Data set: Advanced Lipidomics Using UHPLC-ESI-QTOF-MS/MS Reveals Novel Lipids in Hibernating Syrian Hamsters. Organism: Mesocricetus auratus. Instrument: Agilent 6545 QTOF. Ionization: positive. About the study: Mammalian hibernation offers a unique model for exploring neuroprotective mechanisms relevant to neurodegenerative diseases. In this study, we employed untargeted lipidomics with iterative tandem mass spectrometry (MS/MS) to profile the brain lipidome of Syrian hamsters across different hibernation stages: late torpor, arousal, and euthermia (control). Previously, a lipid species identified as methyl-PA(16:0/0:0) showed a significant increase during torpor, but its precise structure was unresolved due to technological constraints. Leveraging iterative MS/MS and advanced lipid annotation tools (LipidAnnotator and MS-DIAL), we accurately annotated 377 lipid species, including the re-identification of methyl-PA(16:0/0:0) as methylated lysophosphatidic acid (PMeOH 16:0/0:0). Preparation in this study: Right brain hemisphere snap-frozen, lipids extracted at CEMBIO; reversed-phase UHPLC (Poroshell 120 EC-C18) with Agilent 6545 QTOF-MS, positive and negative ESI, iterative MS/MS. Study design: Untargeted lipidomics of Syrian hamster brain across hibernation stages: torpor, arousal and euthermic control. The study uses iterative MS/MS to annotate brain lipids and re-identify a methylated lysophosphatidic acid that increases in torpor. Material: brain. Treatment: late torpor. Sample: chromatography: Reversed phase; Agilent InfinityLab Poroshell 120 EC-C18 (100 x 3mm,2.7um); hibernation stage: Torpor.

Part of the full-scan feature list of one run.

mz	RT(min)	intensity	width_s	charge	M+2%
686.554	8.15	7.0e2	41	-	-
948.581	8.15	6.1e2	10	1	-
465.331	8.15	5.1e2	32	-	-
329.160	8.15	4.7e2	20	-	-
824.660	8.17	1.4e3	9	1	-
846.643	8.17	8.7e2	8	1	-
764.638	8.17	6.0e2	8	-	-
862.606	8.17	5.4e2	8	-	-
131.006	8.17	5.2e2	27	-	-
168.149	8.17	5.0e2	43	-	-
782.650	8.18	1.9e3	8	1	24
806.649	8.18	1.1e3	9	1	-
906.570	8.18	6.2e2	7	1	-
298.347	8.18	5.0e2	15	-	-
804.630	8.20	9.4e2	9	1	-
845.493	8.20	8.8e2	18	1	-
695.623	8.20	5.1e2	25	-	-
807.571	8.20	4.9e2	15	-	-
882.567	8.22	3.8e3	17	1	-
824.590	8.22	1.1e3	9	1	-
892.504	8.23	1.1e3	11	1	-
199.029	8.23	5.9e2	13	-	-
852.491	8.23	5.4e2	12	1	-
842.638	8.23	5.1e2	12	-	-
385.178	8.23	5.0e2	57	-	-
213.009	8.25	1.5e3	76	-	-
738.504	8.25	1.2e3	7	1	-
998.448	8.25	9.5e2	10	1	-
160.133	8.25	4.6e2	35	-	-
760.630	8.27	1.6e3	12	1	-
765.584	8.27	6.2e2	11	-	-
725.517	8.28	1.4e3	9	1	-
357.147	8.28	6.4e2	76	-	-
214.983	8.28	5.7e2	50	-	-
954.606	8.28	5.2e2	8	-	-
185.013	8.28	5.2e2	38	-	-
867.524	8.28	5.0e2	6	-	-
778.539	8.30	1.0e3	8	1	-
171.137	8.30	4.6e2	11	-	-
169.133	8.32	6.9e2	89	-	-
820.586	8.33	1.8e3	10	1	-
242.977	8.33	5.6e2	81	-	-
608.571	8.33	5.5e2	15	-	-
838.710	8.33	4.6e2	18	-	-
714.587	8.33	4.6e2	9	-	-
264.964	8.33	4.5e2	41	-	-
202.962	8.35	5.8e2	51	-	-
421.359	8.35	5.4e2	46	-	-
358.367	8.35	4.9e2	16	-	-
457.289	8.35	4.8e2	25	-	-
861.545	8.37	6.6e2	10	-	-
110.084	8.37	5.4e2	12	-	-
126.127	8.37	5.2e2	51	-	-
184.978	8.37	4.5e2	8	-	-
774.645	8.38	3.6e3	9	1	16
579.535	8.38	1.8e3	9	1	-
796.626	8.38	1.5e3	9	1	-
898.566	8.38	1.0e3	8	1	-
629.550	8.38	6.6e2	8	-	-
206.913	8.38	6.5e2	81	-	-
202.180	8.38	5.8e2	103	-	-
204.123	8.38	4.5e2	14	-	-
598.628	8.40	6.3e2	20	-	-
796.585	8.42	1.2e3	10	1	-
692.559	8.43	9.5e2	11	1	-
186.912	8.43	5.3e2	7	-	-
211.144	8.43	4.6e2	69	-	-
172.097	8.43	4.6e2	56	-	-
816.588	8.45	7.0e2	13	1	-
822.641	8.45	5.1e2	9	-	-
228.984	8.45	4.9e2	52	-	-
800.660	8.47	1.4e3	8	1	-
804.620	8.47	7.4e2	12	-	-
655.565	8.47	5.2e2	8	-	-
770.562	8.47	4.8e2	6	-	-
790.539	8.48	2.1e3	10	1	-
764.521	8.48	1.4e3	12	1	-
383.330	8.48	4.8e2	41	-	-
222.149	8.48	4.7e2	14	-	-
164.923	8.50	9.1e2	37	-	-
786.499	8.50	6.4e2	12	1	-
345.232	8.50	5.6e2	68	-	-
140.069	8.50	4.6e2	56	-	-
144.102	8.52	5.3e2	16	-	-
808.665	8.53	1.8e3	11	1	-
842.638	8.53	8.4e2	9	1	-
900.489	8.53	7.9e2	10	-	-
888.621	8.53	6.0e2	9	1	-
580.577	8.53	5.3e2	31	-	-
850.449	8.53	4.6e2	7	-	-
806.578	8.55	3.1e3	8	1	-
874.494	8.55	2.4e3	10	1	-
830.647	8.55	9.9e2	9	-	-
832.491	8.55	6.2e2	8	-	-
850.558	8.55	6.2e2	19	-	-
455.349	8.55	5.5e2	63	-	-
830.566	8.55	5.3e2	6	-	-
790.655	8.55	5.0e2	9	-	-
213.160	8.55	4.9e2	11	-	-
466.369	8.55	4.9e2	43	-	-
440.357	8.55	4.8e2	13	-	-
890.483	8.55	4.7e2	8	-	-
980.439	8.57	1.4e3	10	1	-
877.469	8.57	6.2e2	6	1	-
932.587	8.57	5.9e2	9	-	-
1062.441	8.57	5.2e2	10	-	-
370.386	8.57	5.1e2	70	-	-
834.481	8.58	1.2e3	9	1	-
800.520	8.58	1.1e3	10	1	-
277.147	8.58	4.7e2	13	-	-
890.655	8.60	1.7e3	9	1	-
912.638	8.60	9.7e2	9	-	-
822.502	8.60	5.8e2	8	-	-
300.289	8.60	5.3e2	41	-	-
752.660	8.62	8.9e2	28	-	-
129.109	8.62	7.4e2	172	-	-
157.140	8.62	5.9e2	44	-	-
910.552	8.62	4.8e2	11	-	-
103.956	8.63	6.4e2	62	-	-
768.634	8.63	4.8e2	6	-	-
887.561	8.65	1.4e3	11	1	-
786.644	8.65	5.9e2	10	-	-
381.340	8.65	5.4e2	57	-	-
909.543	8.67	9.0e2	13	-	-
792.554	8.67	5.3e2	12	-	-
835.644	8.67	4.6e2	5	-	-
794.651	8.68	8.2e2	9	-	-
812.661	8.68	7.5e2	11	1	-
754.538	8.68	6.7e2	8	-	-
616.464	8.68	6.5e2	54	-	-
718.574	8.70	1.8e3	18	1	-
704.523	8.70	7.3e2	12	1	-
160.973	8.70	5.9e2	36	-	-
936.579	8.70	4.6e2	4	-	-
772.585	8.72	2.0e3	14	1	-
882.521	8.72	8.9e2	21	1	-
110.084	8.72	7.1e2	8	-	-
835.604	8.72	6.6e2	42	-	-
716.551	8.72	6.2e2	27	-	-
796.584	8.73	2.2e3	12	1	-
465.332	8.73	4.9e2	37	-	-
262.981	8.73	4.5e2	33	-	-
758.650	8.75	2.9e3	9	1	14
674.510	8.75	1.3e3	12	-	-
780.631	8.75	1.2e3	9	1	-
900.508	8.75	8.6e2	12	1	-
1006.454	8.75	6.9e2	11	1	-
800.660	8.75	4.8e2	10	-	-
631.565	8.75	4.7e2	9	-	-
815.560	8.77	8.4e2	46	-	-
838.606	8.77	6.7e2	7	-	-
165.965	8.77	5.7e2	20	-	-
138.091	8.77	5.1e2	18	-	-
903.488	8.77	5.0e2	10	-	-
904.503	8.77	4.8e2	25	-	-
521.336	8.77	4.8e2	59	-	-
818.506	8.78	3.4e3	12	1	22
832.595	8.78	1.4e3	8	1	89
860.538	8.78	1.3e3	41	1	-
864.576	8.78	1.1e3	10	1	-
178.125	8.78	1.1e3	26	-	-
564.534	8.78	1.0e3	10	-	-
210.196	8.78	6.2e2	106	-	-
860.496	8.78	5.1e2	11	-	-
151.121	8.78	5.0e2	42	-	-
204.123	8.78	4.6e2	36	-	-
848.583	8.80	3.2e3	10	1	15
782.555	8.80	1.8e3	9	1	-
810.600	8.80	1.8e3	13	-	-
582.545	8.80	1.1e3	10	1	-
870.565	8.80	9.0e2	8	-	-
586.451	8.80	8.2e2	19	-	-
851.559	8.80	8.1e2	10	-	-
565.538	8.80	6.6e2	8	-	-
210.113	8.80	5.2e2	14	-	-
184.133	8.80	5.0e2	18	-	-
894.509	8.80	4.9e2	10	-	-
883.571	8.80	4.8e2	8	-	-
914.511	8.80	4.7e2	7	-	-
444.310	8.80	4.6e2	7	-	-
886.554	8.82	6.0e2	10	-	-
410.325	8.82	5.9e2	10	-	-
269.035	8.82	5.5e2	60	-	-
742.538	8.83	3.1e3	10	1	-
810.509	8.83	6.9e2	9	-	-
826.676	8.83	5.2e2	11	-	-
415.273	8.83	5.2e2	11	-	-
228.984	8.83	5.0e2	6	-	-
333.299	8.83	4.8e2	41	-	-
240.152	8.83	4.8e2	14	-	-
806.650	8.83	4.6e2	7	-	-
638.607	8.85	1.2e3	20	-	-
784.665	8.85	9.6e2	9	1	-
824.533	8.85	5.7e2	12	-	-
930.588	8.85	5.5e2	8	-	-
622.523	8.87	1.8e3	22	-	-
700.567	8.88	5.4e2	35	-	-
772.525	8.90	1.6e3	10	-	-
794.507	8.90	9.1e2	10	-	-
525.498	8.90	7.2e2	55	-	-
